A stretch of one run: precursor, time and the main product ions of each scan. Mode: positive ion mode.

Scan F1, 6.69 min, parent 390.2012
70.0680|100 86.0990|100
116.0789|100 130.0533|100
134.0275|100 136.0657|100
151.0555|100 215.1421|100
231.1044|100 241.0933|100
259.0950|100 270.1109|100
84.0819|50 89.0608|50

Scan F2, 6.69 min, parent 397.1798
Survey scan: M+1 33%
100.0784|100 120.0460|23
250.0987|10 121.0505|8
136.0640|7 72.0451|5
298.1165|5 70.0656|3
137.0774|3 145.0417|3
223.2250|3 300.1729|3

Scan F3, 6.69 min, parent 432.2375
432.2398|100 175.1191|33
100.0826|25 112.0907|16
129.1047|16 187.1316|16
195.1145|16 286.1596|16
308.1039|16 385.7824|16
390.2032|16 121.0505|8
122.0732|8 130.1110|8

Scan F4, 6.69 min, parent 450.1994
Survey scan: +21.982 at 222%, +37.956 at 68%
230.0885|100 432.2340|100
126.0601|67 168.0686|67
195.0497|67 213.0549|67
229.1026|67 330.0846|67
42.0489|33 70.0597|33
106.0544|33 110.0630|33
130.0998|33 133.0644|33

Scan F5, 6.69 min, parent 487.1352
226.1638|100 343.2531|53
70.0680|40 129.1047|40
242.1200|40 283.1814|40
295.1055|40 368.0245|40
388.2292|40 179.0596|26
181.1077|26 215.0494|26
233.0655|26 307.2263|26

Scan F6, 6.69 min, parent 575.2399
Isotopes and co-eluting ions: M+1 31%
575.2400|100 429.1686|7
487.3225|7 240.9602|4
309.1259|4 407.2334|4
42.9605|2 165.8695|2
167.1698|2 194.1401|2
195.2126|2 208.9435|2
218.9018|2 222.0947|2

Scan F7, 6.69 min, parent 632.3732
575.2501|100 407.2447|60
86.1107|20 88.9322|20
129.1095|20 186.1198|20
223.0214|20 265.3303|20
271.1282|20 320.7829|20
332.0894|20 339.6694|20
343.1256|20 350.2114|20

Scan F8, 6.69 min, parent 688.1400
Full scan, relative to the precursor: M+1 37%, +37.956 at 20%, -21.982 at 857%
688.1320|100 261.1349|67
357.0802|67 632.3912|67
84.0625|33 157.0293|33
158.8166|33 178.0905|33
199.9060|33 202.2176|33
229.7731|33 250.1142|33
299.6934|33 314.9674|33

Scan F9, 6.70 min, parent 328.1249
98.9833|100 199.0742|100
239.0746|100 70.0691|67
116.0789|67 230.1204|67
254.1443|67 266.0908|67
283.1080|67 310.0754|67
328.1238|67 81.0288|33
83.0515|33 96.0165|33

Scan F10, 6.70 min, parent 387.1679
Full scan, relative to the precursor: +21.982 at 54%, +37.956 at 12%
184.0815|100 86.0977|8
124.9956|4 70.0726|3
71.0726|3 98.9833|3
136.0230|3

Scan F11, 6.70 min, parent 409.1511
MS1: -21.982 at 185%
226.0812|100 86.0977|49
184.0834|49 88.9348|25
146.9912|25 179.0538|25
236.0982|25 253.1192|25
350.0798|25 354.2177|25
53.9875|12 74.9097|12
81.0364|12 84.0793|12

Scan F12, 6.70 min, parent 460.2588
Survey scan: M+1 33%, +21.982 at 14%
129.1062|100 216.1429|91
309.1678|32 327.1699|24
363.1901|24 84.0818|16
198.1235|16 233.8793|16
244.1733|16 267.1624|16
296.1130|16 331.2012|16
345.1877|16 89.0647|8

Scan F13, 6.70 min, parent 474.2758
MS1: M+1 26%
129.1062|100 345.0833|61
474.2813|33 230.1609|31
323.1810|25 344.0867|21
184.0796|21 265.1151|15
264.1115|12 341.1887|11
246.0347|9 185.0858|8
244.1755|7 212.1409|6

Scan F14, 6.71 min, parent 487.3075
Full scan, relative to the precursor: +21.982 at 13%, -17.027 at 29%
226.1637|100 343.2400|44
345.0833|44 129.1078|35
70.0668|26 179.0520|26
242.1177|26 265.1151|26
295.1126|26 81.0402|18
230.1460|18 233.0697|18
259.1401|18 283.1931|18

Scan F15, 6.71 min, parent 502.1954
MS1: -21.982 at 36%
502.1922|100 487.3099|37
70.0668|18 118.0861|18
415.1584|18 469.9939|18
101.9328|9 129.1142|9
170.0292|9 173.0700|9
174.8885|9 180.1160|9
183.0210|9 226.1700|9

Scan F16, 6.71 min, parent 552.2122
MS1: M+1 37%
552.2106|100 406.1505|11
70.0656|8 502.1953|8
156.0726|4 160.1529|4
177.0398|4 186.0814|4
193.8170|4 204.1205|4
226.8003|4 229.1344|4
231.0487|4 232.1352|4

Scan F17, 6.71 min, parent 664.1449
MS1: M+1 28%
428.0511|100 524.0905|61
542.0922|40 136.0656|36
232.0881|36 348.0842|21
664.1490|21 97.0286|14
444.1125|14 552.2073|14
56.0798|7 131.8642|7
133.9201|7 140.8679|7

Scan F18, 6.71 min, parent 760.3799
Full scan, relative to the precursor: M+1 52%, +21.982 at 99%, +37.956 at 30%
760.3744|100 332.1661|27
428.0453|27 429.2441|27
184.0739|18 221.0904|18
286.2522|18 411.2105|18
503.1122|18 542.0988|18
86.0951|9 111.0560|9
168.1323|9 182.1948|9

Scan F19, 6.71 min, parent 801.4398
801.4344|100 174.0587|34
383.2194|34 760.3434|34
106.9914|17 128.8779|17
204.0864|17 246.9702|17
282.2809|17 287.0993|17
288.1385|17 298.8277|17
312.6594|17 315.1693|17

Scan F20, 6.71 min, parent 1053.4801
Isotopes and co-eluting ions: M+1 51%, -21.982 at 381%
1053.4854|100 762.3676|5
871.2310|2 915.8204|2
935.7510|2 997.5667|2
41.9878|1 130.1334|1
158.9635|1 213.1759|1
215.1090|1 276.3177|1
282.2479|1 291.0107|1

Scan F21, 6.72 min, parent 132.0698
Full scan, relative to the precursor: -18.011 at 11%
68.0510|100 44.0515|93
86.0598|58 62.9318|40
41.0415|28 58.0662|28
43.0324|14 69.0739|14
72.0725|14 82.9414|14
69.8798|7 79.0349|7
90.0609|7 123.8575|7

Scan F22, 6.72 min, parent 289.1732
70.0668|100 186.0238|7
132.0708|7 140.0184|4
243.0480|4 68.0499|3
86.0611|3 112.0237|3
158.0346|3 215.0554|3

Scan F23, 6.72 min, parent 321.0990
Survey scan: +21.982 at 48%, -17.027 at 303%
130.0516|100 129.0152|73
211.0247|49 84.0470|34
175.0223|30 101.0168|13
157.0116|13 174.0828|10
185.0399|10 74.0062|6
83.0604|6 112.0252|6
128.0846|6 143.0463|6

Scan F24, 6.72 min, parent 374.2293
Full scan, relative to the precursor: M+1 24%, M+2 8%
374.2242|100 136.0656|54
129.1078|41 215.1234|41
287.1493|41 46.0655|27
70.0656|27 115.0952|27
130.0564|27 181.0679|27
184.1177|27 185.1068|27
237.1120|27 253.0990|27

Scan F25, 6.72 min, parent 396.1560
120.0475|100 259.1039|8
92.0496|4 196.0676|4
102.0577|3 130.0516|3
213.0938|3 214.0817|3
218.1081|3

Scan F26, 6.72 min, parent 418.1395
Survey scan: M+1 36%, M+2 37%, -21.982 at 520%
120.0475|100 112.0415|67
271.0725|67 305.9785|67
308.1703|67 400.2020|67
46.0655|33 70.0632|33
81.0352|33 88.8884|33
90.0489|33 105.8634|33
136.0738|33 145.0958|33

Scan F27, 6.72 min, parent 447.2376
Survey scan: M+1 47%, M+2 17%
447.2336|100 46.0674|15
71.0892|15 85.1043|15
318.1879|15 332.2096|15
417.2284|15 418.2136|15
429.2295|15 57.0735|8
70.0656|8 114.0708|8
115.0802|8 116.0804|8

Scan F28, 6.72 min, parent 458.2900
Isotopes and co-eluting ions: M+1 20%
458.2919|100 129.1062|27
70.0679|18 84.0805|18
226.1235|18 237.1445|18
244.1293|18 283.1552|18
325.1800|18 346.0394|18
353.2449|18 371.2585|18
440.2795|18 441.2708|18

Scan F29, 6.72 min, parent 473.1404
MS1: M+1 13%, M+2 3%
344.0788|100 264.1114|27
184.0796|24 246.0390|9
81.0352|2

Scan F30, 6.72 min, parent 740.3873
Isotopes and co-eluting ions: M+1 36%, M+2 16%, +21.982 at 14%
344.0815|100 264.1091|43
184.0757|22 366.1529|15
204.0964|15 375.2389|11
246.0390|8 578.3212|8
189.1304|6 740.3792|5
286.1856|3 375.0647|3
630.6568|3 651.3502|3

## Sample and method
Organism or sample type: Homo sapiens
Mass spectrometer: ABI Sciex 6600 TripleTOF
Material: breast cancer cells
Strain: MCF-7
Genotype: YEATS7 knockdown
This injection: chromatography: Reversed phase; ACQUITY UPLC BEH Amide (100 x 2.1mm,1.7um); sample source: MCF-7 cell
Dataset: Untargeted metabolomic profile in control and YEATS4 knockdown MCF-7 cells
